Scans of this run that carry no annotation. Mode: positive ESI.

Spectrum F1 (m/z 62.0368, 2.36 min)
62.032 15
62.037 64
62.043 100

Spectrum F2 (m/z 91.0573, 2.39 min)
55.935 3
61.011 2
62.990 5
65.039 3
72.937 92
73.047 32
79.021 7
81.000 5
91.058 100

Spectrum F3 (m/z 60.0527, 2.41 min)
54.006 1
60.053 100

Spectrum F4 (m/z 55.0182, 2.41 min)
51.023 5
53.003 44
53.039 100
55.018 28

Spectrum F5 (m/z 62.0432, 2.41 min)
62.032 14
62.037 60
62.043 100

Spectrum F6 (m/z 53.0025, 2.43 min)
53.003 100
53.039 12

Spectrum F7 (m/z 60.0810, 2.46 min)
54.006 2
60.081 100

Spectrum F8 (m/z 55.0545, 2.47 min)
53.003 14
53.039 37
55.055 100

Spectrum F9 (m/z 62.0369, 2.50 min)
56.701 2
58.532 2
62.037 100

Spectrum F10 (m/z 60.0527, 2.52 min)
54.006 1
60.053 100

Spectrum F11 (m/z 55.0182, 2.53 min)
51.023 4
53.003 42
53.039 100
55.018 31

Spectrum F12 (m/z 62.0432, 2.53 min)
62.032 15
62.037 65
62.043 100
62.343 1

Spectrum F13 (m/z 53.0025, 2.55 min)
53.003 100
53.039 12

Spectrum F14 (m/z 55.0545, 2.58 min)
51.023 1
53.003 15
53.039 35
55.055 100

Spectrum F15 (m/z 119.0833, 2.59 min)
55.055 3
56.058 10
72.081 27
72.937 3
73.084 100
90.948 4
91.054 2

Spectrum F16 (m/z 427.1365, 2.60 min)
94.063 3
157.951 3
167.985 3
201.005 8
210.017 2
211.979 3
211.998 19
226.985 10
266.069 71
284.079 6
311.066 100

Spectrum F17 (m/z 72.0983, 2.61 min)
53.039 4
55.055 100
56.050 5
57.058 30

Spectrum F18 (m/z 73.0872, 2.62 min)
53.039 3
54.042 3
55.055 69
56.058 100
57.053 3
57.058 7
58.061 20
73.084 61

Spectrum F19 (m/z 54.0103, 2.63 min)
51.248 9
52.027 10
54.009 100

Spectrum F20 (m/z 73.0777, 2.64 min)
53.039 3
54.042 3
55.055 99
56.058 100
57.053 4
57.058 6
58.061 20
61.011 2

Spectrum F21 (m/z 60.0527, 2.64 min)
54.006 1
60.053 100

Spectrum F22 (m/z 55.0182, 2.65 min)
51.023 4
53.003 41
53.039 100
55.018 13

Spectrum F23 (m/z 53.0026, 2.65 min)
50.015 1
51.023 2
53.003 100

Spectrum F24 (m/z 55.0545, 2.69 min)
51.023 1
53.003 16
53.039 37
55.055 100

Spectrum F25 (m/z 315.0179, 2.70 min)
84.082 3
92.080 3
109.852 3
142.981 5
170.977 35
188.987 87
215.003 73
242.968 6
242.999 100
256.947 6
260.977 16
261.015 47
268.982 6
269.019 23
270.998 6
276.980 9
278.985 8
285.047 6
286.995 8
287.030 39
297.015 12
305.005 5

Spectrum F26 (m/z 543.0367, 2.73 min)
206.983 3
224.993 4
243.004 11
261.014 15
307.009 4
332.004 17
350.015 55
368.026 14
375.010 81
375.993 2
392.060 3
392.967 3
393.021 100
411.033 2
435.066 7

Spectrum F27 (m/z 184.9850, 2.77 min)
71.024 20
98.035 2
99.019 3
114.030 18
141.041 6
142.025 100
167.020 2

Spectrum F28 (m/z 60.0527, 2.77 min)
60.045 100
60.053 91
60.081 71

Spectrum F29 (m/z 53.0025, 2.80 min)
50.015 1
51.023 3
53.003 100

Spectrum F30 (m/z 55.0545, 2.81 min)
51.023 1
53.003 16
53.039 41
55.055 100

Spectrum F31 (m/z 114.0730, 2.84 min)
72.081 4
72.937 100
73.047 4
86.071 6
90.948 64
91.057 17
104.082 2
108.958 16

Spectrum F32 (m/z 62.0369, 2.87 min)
51.477 3
59.521 8
62.037 100

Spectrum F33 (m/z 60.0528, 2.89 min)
54.006 2
54.826 1
60.053 100

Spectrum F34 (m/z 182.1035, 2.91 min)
92.080 5
108.044 12
110.058 5
116.966 65
139.982 100
143.945 5
156.998 14
159.013 7
180.068 6

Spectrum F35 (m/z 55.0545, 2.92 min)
51.023 1
53.003 16
53.039 38
55.055 100

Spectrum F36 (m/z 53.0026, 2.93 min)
50.015 1
51.023 2
53.003 100

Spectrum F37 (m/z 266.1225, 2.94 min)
77.997 4
116.966 6
124.907 5
133.883 5
142.981 6
156.997 31
185.029 8
197.029 18
199.044 45
201.060 8
241.091 100
243.107 50
266.125 11

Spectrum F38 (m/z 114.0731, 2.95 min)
68.050 3
72.081 5
72.937 100
73.047 4
86.071 6
90.948 66
91.057 19
108.958 16

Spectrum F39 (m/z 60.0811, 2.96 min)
59.930 1
60.045 100
60.053 76
60.081 62

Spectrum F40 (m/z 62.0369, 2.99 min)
55.002 2
59.521 5
62.037 100

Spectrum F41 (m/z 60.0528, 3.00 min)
54.006 2
60.053 100

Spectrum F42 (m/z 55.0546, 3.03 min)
51.023 1
53.003 17
53.039 37
55.055 100

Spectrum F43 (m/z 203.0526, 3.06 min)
80.983 6
125.068 6
138.016 6
184.139 7
185.134 8
203.053 100

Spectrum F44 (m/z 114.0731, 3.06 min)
68.050 3
72.081 4
72.937 100
73.047 4
86.071 6
90.948 62
91.057 19
108.958 18

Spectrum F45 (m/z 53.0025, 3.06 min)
50.015 1
51.023 2
53.003 100

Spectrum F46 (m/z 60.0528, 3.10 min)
51.203 1
56.145 1
60.053 100

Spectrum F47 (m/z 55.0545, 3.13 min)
51.023 2
53.003 16
53.039 37
55.055 100

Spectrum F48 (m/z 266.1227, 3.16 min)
52.061 4
142.982 11
156.997 39
185.029 15
197.029 17
199.044 53
201.059 6
241.091 100
243.107 51
266.123 10

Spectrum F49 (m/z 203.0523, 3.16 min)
56.934 4
62.068 4
110.939 5
156.982 10
158.936 5
203.052 100

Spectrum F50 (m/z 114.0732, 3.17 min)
68.050 2
72.081 4
72.937 100
73.047 4
86.071 6
90.948 62
91.057 20
104.082 2
108.958 17

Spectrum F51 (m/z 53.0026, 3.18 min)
50.015 1
51.023 3
53.003 100

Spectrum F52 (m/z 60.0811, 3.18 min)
60.045 100
60.053 96
60.081 59

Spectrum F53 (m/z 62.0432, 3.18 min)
58.983 2
59.521 2
62.043 100

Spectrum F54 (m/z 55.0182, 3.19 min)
51.023 3
53.003 46
53.039 100
55.018 14

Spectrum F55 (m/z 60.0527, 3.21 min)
59.931 1
59.961 1
60.045 100
60.053 93
60.081 66

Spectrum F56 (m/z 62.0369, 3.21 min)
54.772 3
56.159 3
62.037 100

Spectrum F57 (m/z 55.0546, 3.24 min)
51.023 2
53.003 16
53.039 35
55.055 100

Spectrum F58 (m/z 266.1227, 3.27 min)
116.966 4
142.982 12
156.997 31
159.014 5
161.050 5
162.805 4
185.028 13
197.029 14
199.044 45
201.060 6
241.091 100
243.107 45
266.122 10

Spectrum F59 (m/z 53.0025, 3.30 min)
50.015 1
51.023 2
53.003 100

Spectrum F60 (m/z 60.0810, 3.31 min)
50.028 1
54.006 2
60.081 100

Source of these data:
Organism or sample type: Homo sapiens
Method: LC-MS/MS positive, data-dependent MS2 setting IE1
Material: plasma (reference material SRM 1950)
Title: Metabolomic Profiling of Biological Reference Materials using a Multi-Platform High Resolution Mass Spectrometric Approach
